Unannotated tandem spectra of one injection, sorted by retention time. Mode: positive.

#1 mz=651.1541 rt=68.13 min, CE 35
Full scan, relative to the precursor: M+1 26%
<Mz>271.0519 433.0887 475.1835 501.0183 519.0334 565.1140</Mz>
<rel>100 6 3 2 61 6</rel>

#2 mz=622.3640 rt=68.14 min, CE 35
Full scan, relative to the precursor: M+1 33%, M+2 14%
<Mz>191.0497 235.0480 278.9108 323.0248 454.9335 497.0859</Mz>
<rel>12 14 5 6 9 100</rel>

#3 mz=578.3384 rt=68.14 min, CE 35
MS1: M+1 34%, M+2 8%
<Mz>191.0012 235.0362 278.9404 411.0281 453.0538</Mz>
<rel>10 10 6 10 100</rel>

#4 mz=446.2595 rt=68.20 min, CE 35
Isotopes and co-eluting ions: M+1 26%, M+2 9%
<Mz>321.1166 409.3864 427.6565 429.2903</Mz>
<rel>100 4 3 7</rel>

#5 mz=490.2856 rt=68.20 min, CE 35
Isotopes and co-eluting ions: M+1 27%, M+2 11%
<Mz>147.0546 365.1390 454.7752</Mz>
<rel>2 100 3</rel>

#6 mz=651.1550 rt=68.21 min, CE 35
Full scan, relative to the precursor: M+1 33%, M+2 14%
<Mz>271.0307 403.1685 433.1412 475.1154 519.1068 565.0964</Mz>
<rel>100 2 4 4 60 5</rel>

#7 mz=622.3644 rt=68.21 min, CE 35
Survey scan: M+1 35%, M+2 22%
<Mz>190.9971 235.0695 279.0796 322.9402 455.0266 497.0638</Mz>
<rel>12 16 5 6 11 100</rel>

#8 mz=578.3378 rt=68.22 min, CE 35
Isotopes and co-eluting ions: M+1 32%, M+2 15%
<Mz>191.0049 234.9590 278.8758 410.9897 453.1473</Mz>
<rel>12 8 6 8 100</rel>

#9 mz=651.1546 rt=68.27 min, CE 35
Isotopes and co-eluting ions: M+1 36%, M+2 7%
<Mz>271.0377 403.1086 433.0430 475.1696 519.1131 565.0921</Mz>
<rel>100 2 5 3 61 6</rel>

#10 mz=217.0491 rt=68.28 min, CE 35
<Mz>161.0586 172.9604 185.0470 189.0309 199.1311 202.0405</Mz>
<rel>7 19 37 22 2 100</rel>

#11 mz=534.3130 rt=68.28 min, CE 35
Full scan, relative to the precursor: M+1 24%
<Mz>190.8689 235.0994 279.0424 367.1296 409.0859</Mz>
<rel>8 3 5 7 100</rel>

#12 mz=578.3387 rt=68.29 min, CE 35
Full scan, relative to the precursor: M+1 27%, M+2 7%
<Mz>191.0176 234.9990 278.7672 323.0600 411.0565 452.5469 453.1912 560.4551</Mz>
<rel>13 12 7 2 12 11 100 2</rel>

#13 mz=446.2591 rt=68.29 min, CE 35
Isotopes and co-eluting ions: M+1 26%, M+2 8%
<Mz>169.0223 211.2256 240.9698 311.2470 313.3206 317.3358 321.0234 322.1544 329.2913 341.2595 374.0473 385.1086 400.9945 405.8239 411.0385 411.8572 429.1061 430.0161</Mz>
<rel>4 3 5 15 4 2 66 100 3 4 2 5 7 3 12 13 54 30</rel>

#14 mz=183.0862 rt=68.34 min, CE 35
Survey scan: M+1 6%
<Mz>68.9817 98.9716 111.0291 128.9425 141.9282 146.9620 164.9538</Mz>
<rel>4 3 3 12 4 59 100</rel>

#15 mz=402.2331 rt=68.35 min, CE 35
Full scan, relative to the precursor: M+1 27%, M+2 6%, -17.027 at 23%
<Mz>147.0324 181.1787 189.0886 195.0244 269.1910 271.0847 272.0801 284.2575 296.9001 313.3089 319.3730 324.2349 340.3130 348.8482 371.0700 383.9168 385.2153 387.0111</Mz>
<rel>13 15 12 13 18 17 13 16 41 12 15 11 100 13 31 68 51 19</rel>

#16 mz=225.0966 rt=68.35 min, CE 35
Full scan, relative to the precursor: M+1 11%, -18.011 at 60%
<Mz>99.9990 104.9381 147.0592 155.0466 161.0924 165.0696 167.1156 168.9321 178.9239 182.9881 183.9543 189.0357 193.0602 197.1160 207.0070 208.0658 209.0621 210.1502</Mz>
<rel>5 4 5 4 5 10 4 3 12 9 20 12 3 5 100 10 22 3</rel>

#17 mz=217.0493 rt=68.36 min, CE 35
<Mz>161.0112 173.0654 184.9678 188.9520 199.0444 201.9966</Mz>
<rel>7 17 35 24 3 100</rel>

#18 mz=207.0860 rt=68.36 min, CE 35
<Mz>82.9531 89.0058 106.9580 110.9898 122.9874 128.9106 132.9443 145.0336 146.8282 148.9971 151.0027 161.0959 163.0952 165.1507 176.0748 177.0631 179.0896 188.9973</Mz>
<rel>2 9 3 7 2 24 21 13 20 4 36 7 2 4 6 15 5 100</rel>

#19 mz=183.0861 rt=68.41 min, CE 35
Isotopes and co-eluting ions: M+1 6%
<Mz>68.9773 98.9702 110.9982 129.0032 141.9273 146.9646 164.9554</Mz>
<rel>4 2 3 10 4 59 100</rel>

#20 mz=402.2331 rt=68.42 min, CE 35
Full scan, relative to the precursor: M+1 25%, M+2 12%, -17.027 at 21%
<Mz>209.0453 246.2570 260.7823 276.0721 283.1093 287.2596 293.2636 340.3979 341.3733 342.3055 353.1090 356.2035 357.1887 358.7261 367.2063 384.3795 385.1515 386.1559</Mz>
<rel>8 11 11 9 12 12 11 39 13 9 30 9 17 10 24 100 88 8</rel>

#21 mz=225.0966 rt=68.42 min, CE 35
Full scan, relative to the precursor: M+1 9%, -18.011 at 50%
<Mz>94.9210 105.0058 123.0872 146.9412 163.0238 165.0151 167.1544 179.0600 181.0226 182.9417 183.9149 189.1277 197.0321 206.9682 208.0605 209.0694 210.0870</Mz>
<rel>2 5 3 6 5 13 3 10 3 11 30 20 5 100 20 37 3</rel>

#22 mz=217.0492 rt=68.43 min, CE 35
<Mz>145.0323 161.0950 173.0375 185.0415 188.9830 199.0882 201.9937</Mz>
<rel>2 7 18 38 26 3 100</rel>

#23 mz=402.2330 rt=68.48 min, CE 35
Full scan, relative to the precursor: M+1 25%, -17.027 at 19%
<Mz>132.9733 150.9732 157.0894 160.1389 165.0018 272.1457 277.0521 283.1582 309.2655 312.2355 314.1652 341.2478 356.2629 371.3018 383.2615 384.3758 385.3192 387.1333</Mz>
<rel>10 6 7 7 9 9 15 6 11 7 7 11 13 25 20 65 100 42</rel>

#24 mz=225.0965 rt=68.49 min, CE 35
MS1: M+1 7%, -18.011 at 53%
<Mz>105.0424 122.9297 127.0640 137.0258 147.0206 151.1144 163.0004 165.0096 167.0121 179.0610 182.9081 183.8647 189.1317 193.1862 197.1146 207.0198 208.2166 209.1412</Mz>
<rel>5 4 3 4 4 3 3 7 3 4 15 24 17 3 7 100 20 25</rel>

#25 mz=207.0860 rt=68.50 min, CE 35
<Mz>68.9076 82.9297 89.0001 98.9359 110.9846 128.9577 132.9720 145.0771 146.9313 149.0947 151.0437 161.0564 163.1261 176.0375 177.0201 179.0441 189.0843 191.0047</Mz>
<rel>6 2 12 2 7 29 26 17 20 4 46 4 3 7 11 4 100 3</rel>

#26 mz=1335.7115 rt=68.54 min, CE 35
<Mz>508.9412 606.4064 624.1626 682.6122 771.0551 937.0321 1035.9470 1054.5583 1096.5945 1121.6421 1149.4335 1167.4219 1168.3564 1186.3141 1214.6040 1247.8782 1266.3167 1320.8607</Mz>
<rel>7 18 17 12 100 8 87 34 13 15 47 25 9 17 47 6 70 12</rel>

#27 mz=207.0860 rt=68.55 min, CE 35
<Mz>68.9537 82.9020 89.0408 99.0648 110.9771 123.0904 128.9290 133.0316 144.9848 146.9440 148.9607 150.9946 161.0719 164.9750 176.0811 177.0615 178.9697 189.1170</Mz>
<rel>7 4 8 3 7 3 28 27 18 25 5 53 4 4 9 11 7 100</rel>

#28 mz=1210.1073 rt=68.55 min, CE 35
<Mz>431.2863 557.2699 669.3811 679.5938 771.4006 795.4606 810.4108 887.8656 925.4626 936.4564 974.6788 1036.6479 1047.3342 1054.2959 1055.2700 1163.2421 1164.2173 1166.7532</Mz>
<rel>22 10 15 13 11 26 16 15 11 12 9 9 36 15 12 100 9 13</rel>

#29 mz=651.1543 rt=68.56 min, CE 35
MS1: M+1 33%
<Mz>271.0080 272.0786 404.2211 433.0953 434.1743 476.0176 502.3127 519.0790 520.1956 566.0333 608.0252 633.7693</Mz>
<rel>98 100 5 3 4 4 3 31 86 9 3 2</rel>

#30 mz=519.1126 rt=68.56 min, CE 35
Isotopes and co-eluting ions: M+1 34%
<Mz>271.0540 433.0280 475.2286 501.0836</Mz>
<rel>100 23 3 4</rel>

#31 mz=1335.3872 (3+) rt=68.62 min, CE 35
<Mz>508.9125 771.0750 1000.2714 1036.1499 1127.6058 1129.4609 1167.5835 1186.2407 1214.6270 1248.4021 1266.1774 1369.3002 1370.4656 1418.8112 1475.2611 1616.7455 1617.3562 1748.2039</Mz>
<rel>9 15 5 24 16 6 7 7 8 4 15 38 5 36 100 72 17 10</rel>

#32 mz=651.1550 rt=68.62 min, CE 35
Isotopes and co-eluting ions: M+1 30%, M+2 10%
<Mz>271.0233 403.0637 433.1890 475.1429 519.1910 565.0126</Mz>
<rel>100 3 6 5 66 6</rel>

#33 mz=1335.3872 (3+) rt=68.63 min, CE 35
<Mz>507.3364 636.1526 719.1774 753.6194 794.2431 992.3647 1080.4738 1121.6543 1167.9382 1172.3904 1275.3975 1291.5891 1369.7683 1475.1964 1616.8207 1617.4661 1682.1877 1816.4677</Mz>
<rel>18 21 37 18 14 16 57 17 15 19 14 35 41 96 100 39 67 17</rel>

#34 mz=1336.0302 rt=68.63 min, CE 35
<Mz>491.2837 606.0112 623.9107 624.6881 771.0331 772.0817 816.3871 1036.1525 1037.1772 1080.0564 1123.9312 1127.5685 1167.0961 1168.2208 1214.8689 1248.6515 1266.1758 1267.3281</Mz>
<rel>9 11 23 9 77 23 11 100 15 36 14 17 43 20 27 11 93 22</rel>

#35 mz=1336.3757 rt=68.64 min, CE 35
<Mz>508.7695 605.9747 623.9786 770.9809 1036.1401 1037.2228 1038.1063 1055.3306 1080.3345 1081.1361 1127.9238 1167.3666 1214.8745 1248.7642 1266.2656 1267.1091 1290.7496 1321.0205</Mz>
<rel>22 28 42 100 83 29 26 30 38 31 40 77 77 30 88 38 26 20</rel>

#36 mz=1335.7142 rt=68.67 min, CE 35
<Mz>490.7066 606.4233 624.1165 771.0118 772.5258 868.5074 936.2452 1036.0773 1071.2230 1078.3016 1080.0272 1167.2594 1168.0615 1202.8652 1214.5032 1215.2687 1266.4487 1275.3721</Mz>
<rel>19 18 20 47 12 21 14 100 11 18 17 58 15 13 16 14 43 11</rel>

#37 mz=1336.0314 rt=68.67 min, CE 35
<Mz>606.3237 624.0753 753.1426 771.1665 771.9791 868.3761 1036.1615 1037.3538 1078.4454 1079.7668 1080.7473 1127.5250 1167.2139 1168.1361 1186.2456 1214.6403 1266.2135 1267.3989</Mz>
<rel>9 20 7 51 7 8 100 7 11 12 8 19 47 10 11 22 28 13</rel>

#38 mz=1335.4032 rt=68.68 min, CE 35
<Mz>548.9612 644.1686 659.3588 816.6501 874.3103 1033.4949 1072.4076 1084.8673 1149.3914 1167.5823 1199.5281 1214.7292 1248.0192 1249.6766 1274.7935 1291.6699 1296.0675 1314.7200</Mz>
<rel>29 22 14 12 42 100 27 23 12 9 13 32 9 47 20 10 24 49</rel>

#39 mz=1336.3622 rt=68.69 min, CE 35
<Mz>491.1249 771.0890 772.1017 1036.0555 1037.0691 1037.8059 1080.3984 1122.1487 1127.8313 1130.0892 1166.7594 1167.5111 1168.3729 1169.6223 1214.9092 1215.7618 1266.3091 1267.4712</Mz>
<rel>10 73 28 86 51 17 14 14 36 12 17 29 36 11 23 18 100 19</rel>

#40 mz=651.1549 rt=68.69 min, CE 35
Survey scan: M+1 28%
<Mz>271.0176 433.0550 475.1685 519.1019 565.1500 633.1623</Mz>
<rel>100 6 3 66 5 2</rel>

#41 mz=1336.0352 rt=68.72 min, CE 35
<Mz>624.0251 771.2128 868.3304 1036.1208 1037.0540 1053.6060 1054.2397 1055.3837 1080.2024 1127.6013 1130.1106 1167.1460 1168.4548 1186.6550 1214.6367 1215.2836 1248.6364 1266.2109</Mz>
<rel>16 63 13 100 40 15 26 12 42 34 14 37 19 13 32 26 22 78</rel>

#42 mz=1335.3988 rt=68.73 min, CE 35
<Mz>623.8853 758.2403 855.3322 882.1240 889.4624 1167.0129 1187.9119 1252.8788 1274.1119 1295.9033 1314.0996 1316.4807</Mz>
<rel>65 26 95 30 30 17 32 75 15 97 76 100</rel>

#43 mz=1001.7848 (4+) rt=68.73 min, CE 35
<Mz>307.9777 588.1896 708.5144 710.4341 802.3048 830.0624 839.1700 867.1766 872.4021 899.6118 903.8756 941.2180 983.6477 1078.4882 1080.0187 1117.0868 1165.7363 1369.1748</Mz>
<rel>11 10 15 16 13 38 100 14 23 35 13 14 26 41 11 10 32 14</rel>

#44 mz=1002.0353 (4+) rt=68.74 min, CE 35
<Mz>624.3779 625.3232 692.4603 709.9299 764.5035 771.2784 839.3615 842.0050 913.5197 951.5039 956.4224 1067.6527 1080.7288 1082.2261 1127.4822 1186.4163 1214.6165 1422.9459</Mz>
<rel>27 24 23 23 17 28 52 25 80 28 17 16 44 20 100 34 98 16</rel>

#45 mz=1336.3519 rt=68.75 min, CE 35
<Mz>623.9219 625.0588 742.9606 771.0184 772.2227 1035.9194 1037.1638 1054.0613 1072.8320 1080.1125 1121.6218 1167.2429 1168.7197 1214.9324 1215.6072 1247.9053 1266.3762 1267.2587</Mz>
<rel>45 18 11 98 36 63 62 34 11 35 21 62 23 44 14 11 100 17</rel>

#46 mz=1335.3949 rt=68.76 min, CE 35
<Mz>466.3597 627.4176 753.1504 857.6118 859.0495 863.6952 934.0835 959.7072 1006.9047 1019.4873 1025.1091 1072.3032 1080.4182 1172.5045 1206.0244 1221.6025 1266.3953</Mz>
<rel>23 14 16 23 22 26 24 40 16 32 34 95 100 34 44 22 20</rel>

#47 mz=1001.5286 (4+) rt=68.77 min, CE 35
<Mz>451.4959 690.6594 839.2979 868.0704 869.0122 913.1034 913.8873 978.5458 1080.0764 1080.6768 1129.8347 1165.8347 1214.9547 1310.2999 1369.3861 1370.1195 1419.2501 1525.0458</Mz>
<rel>20 19 72 22 29 28 47 18 100 21 37 57 43 19 58 26 21 47</rel>

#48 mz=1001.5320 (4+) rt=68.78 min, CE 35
<Mz>692.2178 779.7599 838.6661 839.4318 840.4485 873.1826 913.5870 946.6304 1078.6648 1080.2111 1127.3533 1127.9896 1129.7518 1165.7820 1166.5026 1214.5060 1215.1838 1369.4620</Mz>
<rel>19 36 17 39 17 15 31 16 58 67 41 26 41 72 23 55 100 47</rel>

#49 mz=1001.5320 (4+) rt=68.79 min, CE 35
<Mz>339.1899 375.0677 491.0194 555.1433 671.4546 706.7506 809.3605 821.8535 838.6622 839.5436 864.4846 869.3445 914.1301 965.3628 983.4395 1166.6383 1214.6194 1248.5145</Mz>
<rel>10 18 38 16 11 21 36 12 14 58 20 15 16 22 100 19 11 49</rel>

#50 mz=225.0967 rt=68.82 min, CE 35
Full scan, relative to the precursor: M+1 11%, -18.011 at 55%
<Mz>99.9584 104.9899 123.0103 137.1366 147.0303 165.0789 166.9547 179.0621 183.1010 183.9467 189.0479 192.8802 197.0750 206.9319 208.0929 209.0801</Mz>
<rel>2 4 3 3 7 8 6 11 9 18 14 3 9 100 11 34</rel>

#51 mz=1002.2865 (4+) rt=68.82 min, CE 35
<Mz>691.5148 693.1025 748.8419 770.8204 839.2146 913.7411 914.4994 984.0171 1078.4058 1080.1538 1127.6453 1129.9932 1165.7908 1167.6613 1214.6422 1215.3042 1369.1644 1369.8262</Mz>
<rel>23 12 11 16 18 14 15 28 13 57 44 29 29 16 100 11 19 12</rel>

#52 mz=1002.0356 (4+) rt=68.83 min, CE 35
<Mz>491.0860 692.4622 839.3910 904.7773 913.2102 946.9260 957.5400 1074.4143 1078.4125 1080.0381 1081.0171 1127.4819 1129.6630 1165.5957 1166.1969 1214.5944 1369.1533 1419.4813</Mz>
<rel>17 14 56 16 47 15 15 16 59 70 15 100 20 57 14 20 54 14</rel>

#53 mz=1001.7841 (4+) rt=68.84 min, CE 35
<Mz>569.4216 692.4795 803.4982 811.0774 821.3853 839.4750 848.8085 872.5498 913.3846 941.1946 983.2809 988.1497 1079.9856 1127.3617 1128.3239 1266.1576 1434.9222 1475.3395</Mz>
<rel>17 20 9 9 32 100 10 17 22 18 16 16 25 36 30 31 31 13</rel>

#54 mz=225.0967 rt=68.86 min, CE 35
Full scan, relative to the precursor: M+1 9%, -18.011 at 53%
<Mz>94.8722 104.9291 121.1013 123.0433 147.0358 149.1660 163.1127 165.0923 167.0071 178.0207 179.0595 182.9938 183.9647 189.0356 197.1431 206.9703 207.9810 209.0512</Mz>
<rel>2 2 3 3 7 3 3 9 4 2 11 12 22 18 5 100 10 31</rel>

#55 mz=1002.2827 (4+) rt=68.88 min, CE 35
<Mz>490.8070 692.3341 771.1612 779.5026 808.0156 839.2164 874.5464 946.6533 1078.4949 1079.8385 1080.5338 1081.2028 1127.7494 1129.5742 1165.7993 1188.8052 1214.7445 1368.9930</Mz>
<rel>12 17 17 20 13 20 12 20 26 37 23 12 21 36 100 12 95 20</rel>

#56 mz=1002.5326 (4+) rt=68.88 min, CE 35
<Mz>625.2006 678.4138 771.1307 825.7983 840.1422 864.3441 913.6376 922.8698 984.2795 1078.9460 1080.4023 1081.3624 1129.6425 1166.1887 1214.8368 1215.6102 1248.8529 1369.5763</Mz>
<rel>21 20 29 20 64 35 61 28 20 52 100 50 35 96 60 63 30 39</rel>

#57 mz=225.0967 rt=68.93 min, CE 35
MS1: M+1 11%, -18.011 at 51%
<Mz>99.9913 104.9468 122.9504 125.0185 139.1525 147.0554 149.0141 165.0358 168.9811 179.0159 182.8737 183.9704 189.0624 195.0333 197.2119 206.9686 209.0839 210.9648</Mz>
<rel>3 8 5 3 4 7 3 10 6 13 16 35 12 3 7 100 39 5</rel>

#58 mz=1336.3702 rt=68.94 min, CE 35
<Mz>606.1828 623.7853 625.2787 770.9739 772.1840 1018.4082 1036.3031 1037.3048 1072.4651 1080.6024 1127.6697 1130.7375 1167.1957 1168.1716 1186.0525 1214.8243 1266.2566 1267.3389</Mz>
<rel>13 43 21 44 28 21 100 18 16 27 16 16 61 19 15 49 45 39</rel>

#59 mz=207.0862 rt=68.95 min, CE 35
<Mz>68.9723 89.0044 111.0227 129.0404 133.0014 145.0386 147.0422 151.0196 161.1023 163.0849 165.0559 171.0180 175.1581 176.0527 177.0531 179.1060 189.0928 192.0216</Mz>
<rel>6 8 8 22 19 14 41 39 3 2 4 2 5 20 7 5 100 4</rel>

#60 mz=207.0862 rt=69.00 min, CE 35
<Mz>68.9145 88.9371 111.0188 122.9304 128.8257 133.0609 145.0431 147.0419 148.9022 151.0102 160.9555 171.0390 175.0535 176.0145 177.0836 179.1152 189.0054 192.0485</Mz>
<rel>5 6 7 2 17 18 10 43 3 34 4 3 3 17 7 7 100 2</rel>

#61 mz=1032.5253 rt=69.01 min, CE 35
<Mz>308.1010 434.1652 545.5970 628.6241 638.1831 707.6699 708.4537 732.3708 852.1399 869.2776 870.3085 885.4861 943.3846 972.2019 994.4998 995.8256 996.6431 1014.2168</Mz>
<rel>3 2 6 2 3 3 15 3 7 7 39 6 3 2 3 6 3 100</rel>

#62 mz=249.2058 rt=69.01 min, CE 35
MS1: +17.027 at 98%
<Mz>100.8889 114.9101 116.9944 132.9146 173.0153 175.0280 189.0176 193.1613 207.1903 231.0655</Mz>
<rel>4 34 11 3 100 8 4 3 4 23</rel>

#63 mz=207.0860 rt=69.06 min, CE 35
<Mz>68.8910 83.0057 88.9817 98.9246 110.9372 128.9744 133.0749 145.0622 146.9761 149.0626 151.0185 161.0909 176.1603 177.1693 179.0788 188.9821</Mz>
<rel>4 2 9 2 5 18 15 10 48 3 33 3 13 7 5 100</rel>

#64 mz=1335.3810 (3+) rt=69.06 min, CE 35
<Mz>742.7805 770.9636 1036.0217 1072.3246 1167.2933 1214.7205 1266.5061 1314.3282 1369.1868 1369.8169 1418.7822 1475.1586 1475.8937 1524.6580 1568.4795 1616.8038 1691.0807 1844.4333</Mz>
<rel>4 34 7 5 4 14 7 6 25 10 33 100 8 5 4 47 4 5</rel>

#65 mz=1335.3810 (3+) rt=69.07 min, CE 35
<Mz>623.9969 771.1719 1035.7858 1036.7800 1080.4187 1167.1238 1214.4702 1215.1932 1266.1705 1282.3885 1296.2214 1369.6459 1419.0178 1419.9686 1475.1266 1475.7714 1616.8085 1617.4091</Mz>
<rel>9 12 14 31 5 8 5 5 14 5 6 63 52 5 39 100 29 44</rel>

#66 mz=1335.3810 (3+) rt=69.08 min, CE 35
<Mz>624.4364 759.6683 907.1798 1117.0745 1369.5056 1419.0225 1475.3145 1508.3368 1605.7428 1616.5658</Mz>
<rel>18 53 18 62 22 52 75 17 43 100</rel>

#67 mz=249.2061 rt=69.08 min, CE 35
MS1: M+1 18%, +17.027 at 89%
<Mz>100.9741 115.0737 116.9517 173.0115 175.0415 188.9745 231.1837</Mz>
<rel>4 27 12 100 10 4 19</rel>

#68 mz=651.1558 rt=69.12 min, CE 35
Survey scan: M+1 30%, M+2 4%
<Mz>271.0703 433.1119 475.1264 519.1124 564.9962</Mz>
<rel>100 4 2 56 5</rel>

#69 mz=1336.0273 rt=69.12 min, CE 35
<Mz>547.6251 606.1763 623.7231 771.3116 998.0986 1036.1288 1036.9681 1080.2566 1127.5151 1129.3236 1130.0403 1165.9312 1167.3782 1168.3743 1186.7339 1214.5731 1266.4828 1267.2361</Mz>
<rel>7 14 10 92 12 100 16 21 14 17 31 11 25 10 9 44 62 15</rel>

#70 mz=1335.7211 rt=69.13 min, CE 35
<Mz>473.3859 623.8708 624.4995 643.3262 659.0785 761.4891 771.0596 937.5087 1036.1407 1054.8708 1080.2235 1131.7211 1166.9858 1169.7557 1266.1471 1266.8860 1314.6406 1317.0977</Mz>
<rel>17 16 30 16 21 18 13 14 58 10 54 14 30 16 100 14 15 15</rel>

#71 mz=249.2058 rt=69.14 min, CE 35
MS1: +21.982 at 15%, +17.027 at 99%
<Mz>100.8828 115.0721 116.9134 173.0287 174.9023 189.0638 191.0845 193.1824 203.1483 207.1576 221.0712 230.9709</Mz>
<rel>5 20 14 100 8 5 4 3 3 3 2 23</rel>

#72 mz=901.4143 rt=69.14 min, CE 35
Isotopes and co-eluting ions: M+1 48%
<Mz>618.3484 650.4191 721.3560 739.2828 763.4529 829.2897 847.4271 865.3950 883.2958</Mz>
<rel>5 14 8 100 3 2 2 2 3</rel>

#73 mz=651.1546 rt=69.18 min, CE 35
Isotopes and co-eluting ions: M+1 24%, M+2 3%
<Mz>271.0460 403.0865 433.1207 475.2536 519.0170 565.0784 633.1238</Mz>
<rel>100 3 5 2 62 8 3</rel>

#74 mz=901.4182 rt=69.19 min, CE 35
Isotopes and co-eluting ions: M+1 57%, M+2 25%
<Mz>600.3513 616.5106 618.4772 650.3066 721.2905 739.2735 763.3530 847.3358 865.3090</Mz>
<rel>2 2 6 12 8 100 2 4 4</rel>

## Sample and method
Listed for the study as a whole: Petroselinum crispum, blank sample
MS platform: LTQ-FT (Thermo Fisher Scientific)
Run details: treatment: greenhouse grown; cultivar: Paramount; organism: Petroselinum crispum; tissue: shoot
Dataset: LC-MS analysis of parsley
Repository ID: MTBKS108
